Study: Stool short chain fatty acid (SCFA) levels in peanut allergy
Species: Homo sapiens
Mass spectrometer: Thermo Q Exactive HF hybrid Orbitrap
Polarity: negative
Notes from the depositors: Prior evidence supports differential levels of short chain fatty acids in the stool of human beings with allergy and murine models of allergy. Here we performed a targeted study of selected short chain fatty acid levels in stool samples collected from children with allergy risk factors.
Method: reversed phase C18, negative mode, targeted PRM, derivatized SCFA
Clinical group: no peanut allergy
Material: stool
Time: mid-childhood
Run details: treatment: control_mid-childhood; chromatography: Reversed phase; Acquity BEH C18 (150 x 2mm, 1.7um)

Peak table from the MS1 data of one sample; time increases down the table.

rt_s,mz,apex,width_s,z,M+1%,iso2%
524,406.0507,7.5e3,3,-,-,-
524,380.2375,7.3e3,13,-,-,-
524,198.0928,1.4e4,3,-,-,-
524,156.8941,4.4e3,15,-,-,-
524,164.0346,3.9e3,11,-,-,-
525,465.1539,6.0e3,2,-,-,-
525,312.0864,9.1e3,2,-,-,-
525,390.8746,4.7e3,2,-,-,-
525,273.0771,7.7e3,3,-,-,-
526,357.1745,1.9e4,8,1,23,-
526,157.8710,6.5e3,3,-,-,-
526,249.0300,4.6e3,15,-,-,-
526,324.8590,4.0e3,26,-,-,-
526,195.9241,3.8e3,2,-,-,-
526,284.9249,3.7e3,12,-,-,-
526,235.9900,8.2e3,6,-,-,-
526,174.9965,6.0e3,3,-,-,-
526,171.8311,4.5e3,4,-,-,-
527,488.0998,5.3e3,1,-,-,-
527,150.9460,4.6e3,55,-,-,-
527,259.9339,1.2e4,61,-,-,-
527,166.9260,5.6e3,23,-,-,-
527,390.9018,3.8e3,9,-,-,-
527,248.8911,4.9e3,10,-,-,-
527,207.8776,3.8e3,8,-,-,-
527,387.1147,3.8e3,6,-,-,-
528,224.9212,8.4e3,61,-,-,-
528,283.9471,5.1e3,59,-,-,-
528,444.8915,3.9e3,10,-,-,-
528,187.8883,4.2e3,8,-,-,-
528,156.9245,4.0e3,22,-,-,-
528,256.8464,4.8e3,6,-,-,-
528,154.9320,4.3e3,3,-,-,-
528,437.8489,3.8e3,8,-,-,-
528,271.9245,3.8e3,14,-,-,-
528,470.1046,1.7e4,2,-,-,-
528,356.1115,1.0e4,2,-,-,-
528,363.8697,5.0e3,58,-,-,-
528,213.1129,4.8e3,48,-,-,-
528,433.8370,4.2e3,21,-,-,-
528,236.0676,4.1e3,2,-,-,-
528,198.0788,4.0e3,5,-,-,-
529,235.9903,8.8e3,3,-,-,-
529,271.0615,5.2e3,3,-,-,-
529,181.0156,4.8e3,13,-,-,-
529,174.9964,6.8e3,3,-,-,-
529,157.8714,5.2e3,6,-,-,-
530,222.9155,5.3e3,54,-,-,-
530,181.0864,4.2e3,13,-,-,-
530,367.7690,3.7e3,3,-,-,-
530,327.1275,1.5e4,5,-,-,-
530,463.1226,1.2e4,5,-,-,-
530,399.9201,9.2e3,45,-,-,-
530,233.9664,8.8e3,3,-,-,-
530,235.8615,8.7e3,3,-,-,-
530,167.9741,8.4e3,3,-,-,-
530,394.8874,6.9e3,2,-,-,-
530,496.7816,4.6e3,3,-,-,-
530,294.9857,4.6e3,36,-,-,-
530,343.8935,4.3e3,3,-,-,-
530,219.9310,3.8e3,9,-,-,-
530,207.8775,3.8e3,6,-,-,-
530,267.8732,1.9e4,4,-,-,-
530,361.7765,1.6e4,4,-,-,-
530,365.7715,1.3e4,4,-,-,-
530,174.9141,6.2e3,6,-,-,-
530,341.8940,4.2e3,3,-,-,-
531,181.9734,1.9e4,8,-,-,-
531,250.8875,9.6e3,61,-,-,-
531,494.7841,8.4e3,3,-,-,-
531,343.1224,7.7e3,6,-,-,-
531,492.7863,7.0e3,3,-,-,-
531,229.9161,4.5e3,3,-,-,-
531,363.7742,2.2e4,4,-,-,-
531,455.0962,7.7e3,2,-,-,-
531,166.9816,7.6e3,3,-,-,-
531,273.9236,5.7e3,56,-,-,-
531,273.0772,4.9e3,3,-,-,-
532,357.1381,1.8e4,6,1,20,-
532,235.9899,8.7e3,8,-,-,-
532,174.9963,6.1e3,8,-,-,-
532,255.8222,5.3e3,30,-,-,-
532,461.1070,4.0e3,2,-,-,-
532,166.9260,3.8e3,4,-,-,-
532,364.8782,4.9e3,14,-,-,-
532,297.9008,7.1e3,35,-,-,-
532,301.9346,4.1e3,3,-,-,-
533,471.2426,4.1e3,2,-,-,-
533,237.9245,5.2e3,36,-,-,-
533,257.1397,4.8e3,10,-,-,-
533,204.9365,4.6e3,8,-,-,-
533,341.1795,3.7e3,1,-,-,-
534,420.8416,1.4e4,61,-,-,-
534,296.9817,3.9e3,6,-,-,-
534,161.9128,3.8e3,6,-,-,-
534,415.2165,5.2e3,2,-,-,-
534,285.0407,1.9e4,3,-,-,-
534,369.8613,4.2e3,13,-,-,-
534,399.0338,4.0e3,2,-,-,-
534,262.8514,3.8e3,6,-,-,-
